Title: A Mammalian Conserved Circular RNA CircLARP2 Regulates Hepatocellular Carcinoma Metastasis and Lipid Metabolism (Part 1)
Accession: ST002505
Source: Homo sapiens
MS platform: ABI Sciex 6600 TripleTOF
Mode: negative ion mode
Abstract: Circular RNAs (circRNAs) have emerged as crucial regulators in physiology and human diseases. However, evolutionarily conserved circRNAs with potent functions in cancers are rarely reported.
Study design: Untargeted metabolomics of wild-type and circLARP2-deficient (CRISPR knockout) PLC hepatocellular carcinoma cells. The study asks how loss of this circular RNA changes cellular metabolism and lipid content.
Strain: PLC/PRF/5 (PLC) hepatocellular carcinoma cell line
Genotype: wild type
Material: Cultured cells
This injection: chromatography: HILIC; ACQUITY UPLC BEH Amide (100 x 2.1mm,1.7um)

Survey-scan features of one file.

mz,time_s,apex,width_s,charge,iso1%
1235.6852,464,1.9e5,6,-,-
1281.6655,464,1.8e5,4,-,-
1017.4642,464,1.3e5,12,-,-
877.4785,464,1.0e5,13,-,-
256.9557,465,4.6e5,29,-,-
446.3782,465,4.2e5,7,1,29
210.9495,465,1.2e5,5,-,-
920.5985,467,3.4e5,9,1,51
1495.0623,467,2.2e5,4,-,-
709.5084,468,6.0e5,10,1,44
985.4715,468,4.3e5,9,1,59
991.4874,468,3.2e5,10,1,52
666.4528,468,3.0e5,6,1,37
660.4665,468,2.0e5,6,1,43
871.4854,468,1.5e5,5,-,-
719.1722,468,1.5e5,6,-,-
864.4606,468,1.5e5,8,-,-
377.2738,468,1.3e5,15,-,-
764.5206,468,1.3e5,11,-,-
734.4777,469,1.0e6,8,1,42
1394.0746,469,9.8e5,7,1,80
849.4953,469,9.5e5,8,1,42
917.4831,469,6.6e5,10,1,56
1462.0626,469,5.8e5,8,1,107
1020.6513,469,4.2e5,7,1,47
777.4965,469,4.0e5,9,1,29
736.5273,469,3.2e5,10,1,65
1134.6441,469,2.9e5,8,1,53
1372.8003,469,2.3e5,6,-,-
845.4829,469,2.2e5,9,1,67
771.5040,469,1.9e5,8,-,-
874.5928,469,1.8e5,10,-,-
803.4984,469,1.8e5,9,-,-
744.5212,469,1.8e5,11,-,-
804.5107,469,1.7e5,7,-,-
1059.4757,469,1.5e5,10,-,-
1598.0359,469,1.4e5,5,-,-
719.1974,469,1.2e5,5,-,-
913.4706,469,1.2e5,8,-,-
923.5006,470,7.3e5,10,1,69
747.5093,470,3.3e5,24,-,-
766.5263,470,2.7e5,6,1,70
1380.8043,470,2.6e5,8,1,83
1530.0483,470,2.6e5,7,1,100
1497.0688,470,2.6e5,6,1,66
301.9183,470,2.4e5,10,-,-
1053.4582,470,2.3e5,8,-,-
719.8947,470,2.1e5,9,-,-
901.5047,470,2.0e5,10,-,-
564.4049,470,1.8e5,6,-,-
762.5117,471,5.7e5,11,1,55
958.5076,471,2.8e5,7,1,49
812.5040,471,9.3e4,4,-,-
831.5060,472,1.2e6,8,1,50
890.5192,472,7.1e5,7,1,53
820.5737,472,5.0e5,6,1,39
939.4780,472,1.6e5,18,-,-
899.4934,472,1.2e5,6,-,-
778.5175,473,3.3e5,6,1,50
1397.0376,473,3.0e5,4,1,86
410.3649,473,1.6e5,6,-,-
832.5806,474,5.8e5,6,1,51
813.4948,474,2.6e5,27,1,66
878.5878,475,1.2e6,8,1,48
852.4591,475,5.0e5,7,1,41
926.4636,475,4.9e5,6,1,38
920.4464,475,3.9e5,7,1,49
1399.9996,475,2.9e5,5,1,92
780.4582,475,2.5e5,6,-,-
946.5746,475,2.4e5,5,-,-
1467.9892,475,2.2e5,5,1,91
994.4500,475,1.9e5,6,-,-
806.4622,475,1.8e5,5,-,-
875.4608,475,1.6e5,4,-,-
836.4799,475,1.3e5,4,-,-
1169.7218,475,1.1e5,4,-,-
712.4708,476,3.8e5,7,1,48
988.4327,476,2.4e5,7,1,63
446.9072,476,1.2e5,4,-,-
401.0787,476,1.2e5,6,-,-
975.5264,477,4.9e5,10,1,57
1008.5583,477,3.0e5,5,1,59
794.5583,477,2.9e5,8,1,39
1177.7251,477,1.7e5,7,-,-
1257.7350,477,1.6e5,6,1,87
1043.5117,477,1.6e5,9,-,-
1423.0550,479,4.1e5,7,1,80
984.5233,479,3.0e5,10,-,-
1491.0403,479,2.4e5,6,1,100
1017.5009,479,2.0e5,14,-,-
868.5742,479,1.8e5,5,-,-
926.5126,479,1.7e5,6,-,-
916.5354,479,7.3e5,12,1,47
949.5127,479,5.3e5,16,1,69
810.5313,479,3.5e5,6,1,81
762.5441,479,2.8e5,13,1,53
732.5254,479,2.2e5,13,-,-
829.5151,479,1.9e5,6,1,85
756.4848,479,1.1e5,30,-,-
710.4791,479,1.0e5,4,-,-
